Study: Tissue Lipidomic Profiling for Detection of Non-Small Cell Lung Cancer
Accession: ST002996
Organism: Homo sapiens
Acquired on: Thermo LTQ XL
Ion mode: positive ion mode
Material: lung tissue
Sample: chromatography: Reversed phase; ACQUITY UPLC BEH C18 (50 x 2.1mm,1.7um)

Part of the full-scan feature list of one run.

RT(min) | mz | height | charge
2.11 | 508.436 | 4.1e6 | 1
2.11 | 358.277 | 1.2e6 | -
2.11 | 561.437 | 1.1e6 | -
2.11 | 830.553 | 8.3e5 | 1
2.11 | 906.569 | 7.4e5 | 1
2.11 | 440.138 | 7.0e5 | -
2.11 | 646.444 | 6.9e5 | 1
2.11 | 140.068 | 6.4e5 | -
2.11 | 580.420 | 5.9e5 | -
2.11 | 208.039 | 4.5e5 | -
2.13 | 747.533 | 3.7e6 | 2
2.13 | 565.566 | 3.4e6 | 1
2.13 | 725.520 | 3.4e6 | 2
2.13 | 457.277 | 2.3e6 | 1
2.13 | 422.303 | 1.9e6 | 1
2.13 | 534.388 | 8.0e5 | -
2.13 | 485.504 | 7.0e5 | -
2.13 | 612.504 | 6.9e5 | -
2.13 | 548.376 | 6.7e5 | 1
2.13 | 812.542 | 6.1e5 | -
2.13 | 588.438 | 5.1e5 | -
2.13 | 872.564 | 4.6e5 | 1
2.15 | 325.321 | 5.2e6 | 1
2.15 | 424.164 | 4.2e6 | 1
2.15 | 524.407 | 9.2e5 | -
2.15 | 409.274 | 8.4e5 | -
2.15 | 822.548 | 7.9e5 | -
2.15 | 788.506 | 7.7e5 | 1
2.15 | 473.251 | 6.8e5 | -
2.15 | 574.384 | 6.4e5 | -
2.15 | 306.277 | 6.1e5 | -
2.15 | 856.568 | 5.5e5 | -
2.15 | 343.295 | 4.7e5 | -
2.18 | 167.013 | 2.1e6 | -
2.18 | 344.352 | 1.7e6 | 1
2.18 | 500.431 | 1.2e6 | 1
2.18 | 568.478 | 8.7e5 | -
2.18 | 284.311 | 8.2e5 | -
2.18 | 677.550 | 5.9e5 | -
2.18 | 123.092 | 4.4e5 | -
2.20 | 332.292 | 3.5e6 | -
2.20 | 703.507 | 3.4e6 | 2
2.20 | 480.345 | 2.6e6 | 1
2.20 | 476.410 | 2.5e6 | 1
2.20 | 806.554 | 1.7e6 | 1
2.20 | 464.386 | 7.7e5 | -
2.20 | 394.263 | 7.1e5 | -
2.20 | 526.447 | 6.7e5 | -
2.20 | 471.452 | 6.5e5 | -
2.20 | 144.081 | 5.8e5 | -
2.20 | 568.360 | 5.7e5 | -
2.20 | 425.303 | 5.4e5 | -
2.20 | 682.998 | 5.0e5 | -
2.20 | 138.103 | 5.0e5 | -
2.22 | 681.494 | 3.4e6 | 2
2.22 | 578.418 | 3.3e6 | 1
2.22 | 737.330 | 1.1e6 | 1
2.22 | 500.467 | 1.1e6 | 1
2.24 | 293.284 | 3.4e6 | 1
2.24 | 721.356 | 2.6e6 | 1
2.24 | 776.507 | 8.3e5 | 1
2.24 | 699.374 | 7.5e5 | 1
2.24 | 565.301 | 6.1e5 | -
2.24 | 318.240 | 5.1e5 | -
2.24 | 534.451 | 4.4e5 | -
2.26 | 716.400 | 4.9e6 | 1
2.26 | 166.086 | 9.0e5 | -
2.26 | 310.326 | 5.5e5 | -
2.28 | 524.451 | 6.2e5 | -
2.30 | 659.481 | 3.8e6 | 2
2.30 | 591.582 | 2.7e6 | 1
2.30 | 116.071 | 2.3e6 | -
2.30 | 790.558 | 2.2e6 | -
2.30 | 832.568 | 1.0e6 | 1
2.30 | 480.425 | 8.2e5 | -
2.30 | 757.427 | 7.7e5 | 1
2.30 | 814.521 | 4.6e5 | -
2.30 | 275.273 | 4.5e5 | -
2.32 | 536.371 | 6.4e6 | 1
2.32 | 372.293 | 4.6e6 | 1
2.32 | 615.455 | 3.5e6 | 2
2.32 | 319.299 | 3.2e6 | 1
2.32 | 369.351 | 3.1e6 | 1
2.32 | 788.543 | 1.4e6 | 1
2.32 | 802.558 | 7.1e5 | 1
2.32 | 520.436 | 6.9e5 | 1
2.32 | 470.420 | 5.4e5 | -
2.34 | 645.629 | 5.1e6 | 1
2.34 | 637.468 | 3.7e6 | 2
2.34 | 391.284 | 3.5e6 | 1
2.34 | 367.336 | 1.8e6 | 1
2.34 | 950.634 | 1.1e6 | 1
2.34 | 666.456 | 6.3e5 | -
2.34 | 671.644 | 6.0e5 | 1
2.34 | 436.400 | 4.6e5 | -
2.36 | 846.548 | 1.3e6 | -
2.36 | 604.433 | 1.2e6 | 1
2.36 | 1168.850 | 5.4e5 | 1
2.36 | 191.070 | 4.8e5 | -
2.40 | 593.442 | 3.1e6 | 2
2.40 | 312.326 | 2.4e6 | 1
2.40 | 401.341 | 1.6e6 | 1
2.40 | 816.573 | 9.4e5 | -
2.40 | 326.342 | 4.7e5 | -
2.42 | 429.373 | 1.9e6 | 1
2.42 | 524.389 | 1.6e6 | 1
2.42 | 400.378 | 1.5e6 | 1
2.42 | 366.409 | 7.7e5 | 1
2.42 | 1124.825 | 7.0e5 | 1
2.42 | 742.636 | 5.3e5 | -
2.44 | 571.429 | 2.6e6 | 2
2.44 | 814.558 | 1.5e6 | 1
2.44 | 284.286 | 5.5e5 | -
2.44 | 550.403 | 5.3e5 | -
2.45 | 549.416 | 2.4e6 | 2
2.45 | 596.415 | 1.1e6 | 1
2.45 | 562.388 | 4.9e5 | -
2.47 | 371.315 | 1.0e6 | -
2.47 | 1080.798 | 6.9e5 | 1
2.49 | 536.407 | 1.8e6 | 1
2.51 | 527.403 | 2.0e6 | 2
2.51 | 562.423 | 1.0e6 | -
2.51 | 1036.771 | 6.9e5 | 1
2.53 | 619.481 | 9.1e5 | 1
2.55 | 505.390 | 1.5e6 | 2
2.55 | 992.746 | 6.9e5 | 1
2.59 | 368.425 | 4.9e6 | 1
2.59 | 479.373 | 2.3e6 | 1
2.59 | 415.357 | 9.9e5 | 1
2.59 | 501.355 | 5.7e5 | 1
2.59 | 760.512 | 4.5e5 | -
2.61 | 948.719 | 9.7e5 | 1
2.63 | 582.377 | 2.6e6 | 1
2.63 | 165.091 | 1.4e6 | -
2.63 | 483.377 | 1.1e6 | 2
2.63 | 565.405 | 8.0e5 | -
2.63 | 363.373 | 6.4e5 | -
2.63 | 298.310 | 5.2e5 | -
2.65 | 564.439 | 4.7e6 | 1
2.65 | 566.417 | 8.2e5 | -
2.65 | 492.432 | 7.3e5 | -
2.65 | 324.326 | 6.0e5 | -
2.67 | 622.444 | 5.1e6 | 1
2.67 | 904.693 | 1.0e6 | 1
2.67 | 588.439 | 7.9e5 | 1
2.67 | 461.363 | 7.2e5 | -
2.67 | 489.417 | 7.0e5 | -
2.69 | 494.360 | 7.7e6 | 1
2.71 | 520.376 | 1.9e6 | 1
2.71 | 163.098 | 6.0e5 | -
2.73 | 453.325 | 1.6e6 | -
2.73 | 860.667 | 1.2e6 | 1
2.73 | 377.389 | 6.7e5 | -
2.73 | 148.087 | 5.4e5 | -
2.75 | 698.475 | 6.9e5 | 1
2.75 | 567.381 | 5.5e5 | 1
2.77 | 648.460 | 1.4e6 | 1
2.77 | 250.178 | 5.9e5 | -
2.79 | 538.145 | 1.5e6 | 1
2.79 | 816.640 | 1.2e6 | 1
2.79 | 441.355 | 9.0e5 | 1
2.81 | 146.980 | 8.9e5 | -
2.81 | 521.118 | 6.9e5 | -
2.83 | 452.322 | 6.5e6 | -
2.83 | 496.377 | 1.3e6 | 1
2.83 | 463.378 | 1.1e6 | 1
2.83 | 172.206 | 1.0e6 | -
2.83 | 291.216 | 6.7e5 | -
2.83 | 340.358 | 4.6e5 | -
2.85 | 484.436 | 6.2e6 | 1
2.85 | 510.452 | 5.0e6 | 1
2.85 | 610.431 | 2.1e6 | 1
2.85 | 625.200 | 4.9e5 | -
2.87 | 772.614 | 1.1e6 | 1
2.87 | 627.197 | 7.8e5 | -
2.87 | 413.266 | 4.9e5 | -
2.89 | 130.159 | 1.4e6 | -
2.91 | 122.071 | 9.9e5 | -
2.91 | 195.123 | 5.6e5 | -
2.93 | 674.475 | 2.4e6 | 1
2.93 | 144.982 | 1.9e6 | -
2.93 | 124.087 | 1.9e6 | -
2.93 | 435.347 | 1.8e6 | 1
2.93 | 546.391 | 1.2e6 | -
2.93 | 728.588 | 1.1e6 | 1
2.95 | 134.071 | 4.6e5 | -
2.97 | 380.425 | 3.3e6 | 1
2.97 | 429.405 | 1.4e6 | 1
2.99 | 684.562 | 1.2e6 | 1
2.99 | 443.420 | 1.1e6 | 1
2.99 | 415.389 | 8.5e5 | -
2.99 | 568.427 | 7.7e5 | 1
2.99 | 540.427 | 6.4e5 | -
2.99 | 428.385 | 5.8e5 | -
2.99 | 423.306 | 4.4e5 | -
3.01 | 536.467 | 3.1e6 | 1
3.01 | 102.128 | 2.1e6 | -
3.01 | 136.087 | 7.7e5 | -
3.01 | 125.071 | 5.8e5 | -
3.01 | 166.097 | 4.4e5 | -
